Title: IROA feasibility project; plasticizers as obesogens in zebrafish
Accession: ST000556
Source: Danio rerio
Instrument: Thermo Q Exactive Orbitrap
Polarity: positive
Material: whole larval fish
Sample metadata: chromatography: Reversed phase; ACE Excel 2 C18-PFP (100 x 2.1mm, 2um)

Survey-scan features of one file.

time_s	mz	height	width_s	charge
72	188.022	1.6e5	3	-
72	135.003	8.8e4	3	-
72	128.986	7.9e4	3	-
72	115.530	6.6e4	3	-
72	165.007	6.1e4	3	-
72	216.017	5.0e4	3	-
72	185.984	4.0e4	3	-
72	515.143	4.2e4	5	2
74	146.117	1.4e5	3	1
74	189.123	4.4e4	3	-
75	131.081	5.4e4	11	-
76	159.112	1.6e5	3	1
76	244.129	1.3e5	3	-
76	145.035	1.3e5	66	-
76	236.110	6.6e4	3	1
76	102.535	5.3e4	29	-
77	82.537	2.0e5	23	-
77	164.994	5.4e4	91	-
77	211.002	5.5e4	65	-
78	219.133	5.4e4	3	-
78	233.124	4.8e4	3	-
79	162.076	5.0e4	3	-
82	108.536	4.1e4	37	-
82	126.027	4.0e4	13	-
83	82.537	1.3e5	5	-
84	158.045	1.0e5	3	-
84	137.023	9.1e4	3	-
84	198.037	7.4e4	3	-
85	134.045	1.7e5	5	1
85	120.024	1.8e5	345	-
86	88.076	1.1e5	44	-
86	136.062	1.8e5	3	1
86	124.097	6.2e4	3	-
86	107.070	6.8e4	3	-
86	160.973	4.9e4	280	-
86	175.041	9.3e4	5	-
87	198.062	7.1e4	3	-
87	153.053	2.3e5	3	-
87	197.115	5.8e4	4	-
87	236.008	4.9e4	3	-
87	101.034	4.1e4	117	-
87	291.117	7.0e4	4	-
88	130.602	4.8e4	4	-
88	190.013	3.0e5	6	-
88	150.078	6.1e4	4	-
89	173.092	6.4e4	3	-
89	90.504	4.0e4	37	-
91	82.026	1.1e5	180	-
92	130.098	7.6e4	3	-
94	112.050	2.2e5	4	1
94	244.092	2.8e5	3	1
94	124.063	5.7e4	3	-
94	169.061	6.8e4	3	-
95	146.092	7.0e4	3	-
95	90.020	6.7e4	37	-
96	257.096	4.3e4	3	-
96	126.027	3.7e4	19	-
98	129.055	9.8e4	3	-
98	197.012	4.0e4	3	-
98	115.039	2.3e5	3	-
98	113.060	2.5e5	4	1
98	114.531	5.4e4	3	-
98	169.046	3.7e4	4	-
99	120.077	5.6e4	126	-
100	82.537	1.0e5	3	-
100	125.032	1.9e5	3	-
100	103.050	1.4e5	5	-
101	109.526	3.9e4	3	-
102	82.537	1.0e5	1	-
102	89.071	6.9e4	4	-
102	82.537	1.1e5	22	-
103	349.053	4.9e4	3	-
103	190.143	4.3e4	4	-
104	124.526	3.9e4	4	-
104	152.031	1.1e5	3	-
104	155.031	5.7e4	4	-
104	189.123	4.5e4	4	-
105	331.160	5.7e4	4	-
105	109.029	4.3e4	3	-
105	134.534	1.2e5	3	-
105	115.520	4.8e4	3	-
105	143.539	4.3e4	3	-
107	193.623	4.1e4	10	2
108	147.065	4.9e4	3	-
108	129.055	4.9e4	4	-
109	119.090	1.1e5	6	-
109	121.072	1.3e5	253	-
109	190.499	4.0e4	4	-
109	156.509	3.9e4	4	-
110	149.024	1.0e5	6	-
110	237.000	6.3e4	4	-
110	116.013	5.4e4	4	-
110	293.999	2.9e5	4	1
110	361.182	1.4e5	2	1
110	244.112	1.1e5	2	-
110	226.013	1.0e5	3	-
110	194.524	8.4e4	3	-
110	278.027	7.5e4	4	-
110	217.526	7.2e4	3	-
110	176.998	7.0e4	4	-
110	140.534	6.5e4	4	-
110	232.076	5.4e4	4	-
110	180.040	5.3e4	3	-
110	210.039	4.3e4	2	-
110	215.016	4.2e4	3	-
110	116.024	2.6e5	3	1
110	317.051	2.0e5	2	1
110	237.010	1.7e5	2	-
110	419.083	1.7e5	2	-
110	435.047	1.5e5	3	-
110	133.032	1.5e5	3	-
110	255.011	1.2e5	4	-
110	215.078	1.2e5	4	-
110	243.018	9.6e4	4	-
110	72.007	9.0e4	4	-
110	137.015	8.5e4	4	-
110	126.514	8.2e4	4	-
110	128.009	7.9e4	4	-
110	151.042	6.6e4	4	-
110	247.998	6.4e4	4	-
110	157.026	5.9e4	3	-
110	136.039	5.4e4	4	-
110	451.021	4.7e4	3	-
110	269.018	4.7e4	4	-
110	633.093	4.0e4	2	-
110	183.048	4.0e4	3	-
110	297.032	3.9e4	4	-
110	171.007	3.9e4	5	-
110	154.050	3.7e4	4	-
110	147.503	3.6e4	4	-
110	146.020	7.6e4	3	-
110	158.030	5.3e4	3	-
110	297.971	5.2e4	4	-
111	128.107	5.3e4	5	-
111	244.128	1.6e5	5	-
111	236.110	7.4e4	6	1
112	168.065	7.3e4	3	-
113	247.128	3.7e4	3	-
114	90.548	3.7e4	38	-
116	175.107	1.1e5	4	-
116	273.652	7.1e4	5	-
117	122.019	2.4e5	339	-
117	183.051	5.5e4	3	-
117	126.524	4.8e4	3	-
118	295.066	2.8e5	3	1
118	138.043	8.2e4	3	-
118	175.002	2.1e5	5	-
118	182.104	1.5e5	4	1
121	202.629	4.0e4	5	-
122	75.026	3.7e4	7	-
124	117.055	8.7e4	4	-
125	82.537	8.3e4	62	-
127	102.535	3.9e4	24	-
128	187.107	4.7e4	5	-
129	205.118	5.2e4	4	-
129	244.129	6.9e4	5	-
130	250.080	1.3e5	4	-
130	228.097	1.0e5	4	1
131	266.053	6.6e4	4	-
131	367.159	4.0e4	4	-
132	154.083	4.0e4	4	-
133	219.133	4.4e4	4	-
133	88.076	1.0e5	24	1
133	110.519	1.7e5	3	-
133	232.128	1.6e5	4	-
133	104.034	4.6e4	6	-
133	224.110	8.2e4	4	1
133	123.047	6.3e4	3	-
134	119.524	3.0e5	3	-
134	122.027	1.7e5	3	-
134	131.032	1.5e5	3	-
134	145.029	1.5e5	3	-
134	101.023	9.5e4	3	-
134	202.020	3.8e4	3	-
134	179.004	6.1e4	3	-
134	117.518	4.3e4	3	-
134	299.119	4.3e4	4	-
138	79.021	5.4e4	10	-
139	190.002	4.1e4	39	-
141	79.022	4.7e4	1	-
142	79.021	5.8e4	9	-
143	79.021	5.2e4	9	-
147	148.019	8.0e4	261	-
148	138.986	9.8e4	313	-
148	172.977	5.2e4	325	-
148	137.987	1.2e5	316	-
149	164.147	8.5e4	4	-
149	95.153	1.2e5	3	-
149	129.019	5.9e4	292	-
149	143.162	7.2e4	4	-
150	140.152	1.5e5	4	-
150	143.958	9.1e4	315	-
150	127.989	5.5e4	325	-
150	88.076	1.1e5	18	-
150	145.954	4.5e4	241	-
150	169.976	7.0e4	311	-
150	119.045	4.7e4	6	-
151	144.992	9.9e4	332	-
151	154.083	8.0e4	3	-
151	142.208	4.3e4	1	-
151	133.099	4.1e4	4	-
151	125.071	4.3e4	4	-
151	160.104	2.2e5	3	-
151	110.009	1.8e5	304	-
151	222.074	4.5e4	4	-
152	139.963	1.5e5	314	-
152	139.119	1.3e5	4	-
152	79.520	9.6e4	25	-
152	90.110	6.6e4	4	-
152	140.126	1.6e5	4	-
152	136.115	5.5e4	4	-
152	134.106	5.1e4	4	-
153	148.039	5.0e4	302	-
153	90.548	3.8e4	59	-
154	166.072	3.7e4	4	-
154	79.520	9.3e4	37	-
154	90.504	4.1e4	33	-
164	142.123	1.3e5	6	-
164	175.107	4.7e4	4	-
165	113.034	2.9e5	4	1
165	245.076	8.7e4	5	1
165	171.534	8.4e4	4	2
165	267.058	4.6e4	4	-
169	108.536	3.6e4	47	-
173	161.032	4.5e4	4	-
173	121.040	2.6e5	4	1
174	127.072	3.6e4	4	-
176	90.976	9.5e4	6	-
182	126.027	5.0e4	48	-
184	182.067	1.0e5	5	-
188	153.052	1.0e5	6	1
188	240.109	5.0e4	5	-
189	113.060	9.2e4	7	-
189	239.101	1.0e5	5	-
189	238.092	1.0e5	5	-
191	201.028	5.6e4	5	2
192	322.076	1.9e5	5	1
192	189.521	8.3e4	5	2
194	90.976	9.9e4	30	-
194	88.076	9.7e4	39	-
194	146.165	6.2e4	185	-
195	267.062	5.5e4	5	1
202	272.053	5.4e4	5	-
203	125.069	5.2e4	5	-
203	136.076	2.5e5	5	1
203	129.064	1.0e5	5	-
203	210.083	1.5e5	5	-
203	187.098	1.6e5	5	-
203	204.063	6.6e4	5	1
203	153.064	4.9e4	4	-
204	123.044	8.9e4	8	-
205	79.520	9.0e4	71	-
205	113.023	4.8e4	7	-
208	188.054	3.9e4	5	-
208	166.072	6.7e4	5	-
213	148.026	1.5e5	5	-
213	181.060	1.4e5	5	-
213	159.535	6.7e4	5	2
214	202.033	1.0e5	5	-
214	182.067	6.9e4	5	-
214	226.057	4.4e4	5	-
215	102.535	3.6e4	17	-
215	164.092	4.6e4	5	-
216	169.047	1.5e5	5	1
216	101.059	1.2e5	5	-
216	147.065	1.0e5	5	1
216	122.528	6.5e4	4	-
216	131.533	5.1e4	5	-
218	186.616	5.7e4	7	2
224	90.976	1.0e5	35	-
227	224.110	4.2e4	5	-
227	232.128	7.9e4	5	-
228	102.535	3.6e4	33	-
230	204.133	7.5e4	5	1
232	140.982	7.6e4	305	-
232	92.010	3.7e4	233	-
240	139.087	7.2e4	5	-
242	204.133	4.6e4	6	-
242	88.076	9.8e4	42	-
244	226.974	3.7e4	309	-
245	114.971	4.3e4	241	-
248	102.518	4.5e4	264	-
249	139.037	6.1e4	5	-
249	187.986	1.0e5	308	1
249	99.044	8.9e4	6	-
252	151.096	1.6e5	6	-
252	168.123	4.3e4	5	-
252	196.154	3.7e4	6	-
258	130.017	7.1e4	297	-
259	151.994	3.6e4	155	-
261	145.000	5.1e4	277	-
262	118.942	3.7e4	189	-
265	90.976	9.9e4	45	-
267	88.076	9.7e4	19	-
271	139.087	4.3e4	6	-
273	102.535	3.6e4	21	-
274	97.008	4.7e4	212	-
276	115.039	4.0e4	7	-
278	106.992	5.9e4	213	-
281	148.976	3.1e5	347	1
282	79.520	9.0e4	35	-
285	163.964	4.3e4	238	-
291	116.966	1.6e5	228	-
292	120.981	1.7e5	183	-
295	204.122	9.9e4	9	1
295	105.003	5.9e4	186	-
296	100.112	7.4e4	7	-
297	200.972	6.9e4	230	-
298	88.076	9.6e4	22	-
298	125.002	6.1e4	220	-
299	79.520	8.7e4	21	-
301	126.998	5.2e4	211	-
302	92.522	1.4e5	40	-
303	143.054	4.0e4	186	-
304	141.978	1.2e5	307	-
305	157.973	9.8e4	310	-
306	90.976	9.5e4	15	-
307	190.002	5.5e4	186	-
307	99.003	7.9e4	222	-
307	146.029	5.7e4	192	-
308	166.986	7.6e4	171	-
309	134.986	3.9e4	207	-
316	90.020	7.8e4	258	-
318	189.123	4.8e4	7	-
319	176.040	1.9e5	6	-
319	236.077	7.5e4	7	-
319	276.070	7.4e4	6	-
319	167.034	7.2e4	7	-
319	164.531	1.3e5	6	2
321	90.976	9.6e4	7	-
322	140.961	4.7e4	273	-
323	161.969	1.0e5	265	-
326	186.980	9.4e4	329	-
327	90.976	8.8e4	3	-
328	203.139	4.0e4	6	-
330	88.525	1.1e5	298	-
331	90.976	1.0e5	130	-
333	167.977	1.0e5	321	-
333	140.995	3.8e4	251	-
335	126.027	5.6e4	158	-
336	174.053	4.1e4	7	-
336	147.112	6.0e4	7	-
338	184.985	2.4e5	330	-
338	228.133	4.1e4	6	-
340	82.537	1.4e5	6	-
341	150.014	1.5e5	364	-
341	79.520	9.8e4	34	-
343	176.013	3.7e4	223	-
347	107.033	4.5e4	159	-
347	129.052	3.6e4	29	-
349	211.002	6.5e4	41	-
349	151.035	1.6e5	100	-
349	83.037	4.4e4	8	-
351	79.520	9.8e4	25	-
354	228.133	4.8e4	3	-
355	82.022	4.0e4	17	-
357	83.536	7.2e4	12	-
361	189.123	1.5e5	3	1
361	224.127	5.1e4	12	1
362	208.047	1.2e5	3	-
362	134.045	1.3e5	45	1
362	209.054	4.9e4	3	-
363	83.037	6.0e4	13	-
363	115.039	3.6e4	5	-
363	202.179	2.2e5	2	1
363	90.521	5.8e4	1	-
365	252.108	7.2e4	3	-
365	307.043	7.5e4	3	1
365	157.083	1.7e5	3	1
365	138.043	5.6e4	3	-
365	163.026	5.4e4	3	-
366	174.534	4.8e4	3	-
366	353.039	4.0e4	2	-
366	258.480	1.8e5	2	3
367	122.547	8.3e4	1	-
367	88.521	6.7e4	99	-
367	83.536	8.2e4	6	-
367	83.037	6.3e4	7	-
367	171.099	3.6e4	3	-
368	266.657	3.6e4	2	2
369	124.076	7.9e4	3	-
369	223.802	5.2e4	3	3
370	156.042	3.1e5	331	-
370	125.059	1.8e5	3	1
370	85.076	7.8e4	16	-
370	143.070	7.5e4	3	-
370	318.054	6.7e4	2	2
370	103.039	4.0e4	3	-
371	183.062	1.8e5	3	1
371	129.536	1.0e5	3	-
371	161.081	5.0e4	3	-
371	82.022	6.1e4	16	-
372	83.536	8.7e4	3	-
372	271.153	5.3e4	2	2
373	239.102	1.3e5	2	1
373	156.102	9.6e4	3	1
373	195.110	9.2e4	3	-
373	70.514	4.1e4	25	-
373	122.547	6.9e4	1	-
373	90.504	6.2e4	26	-
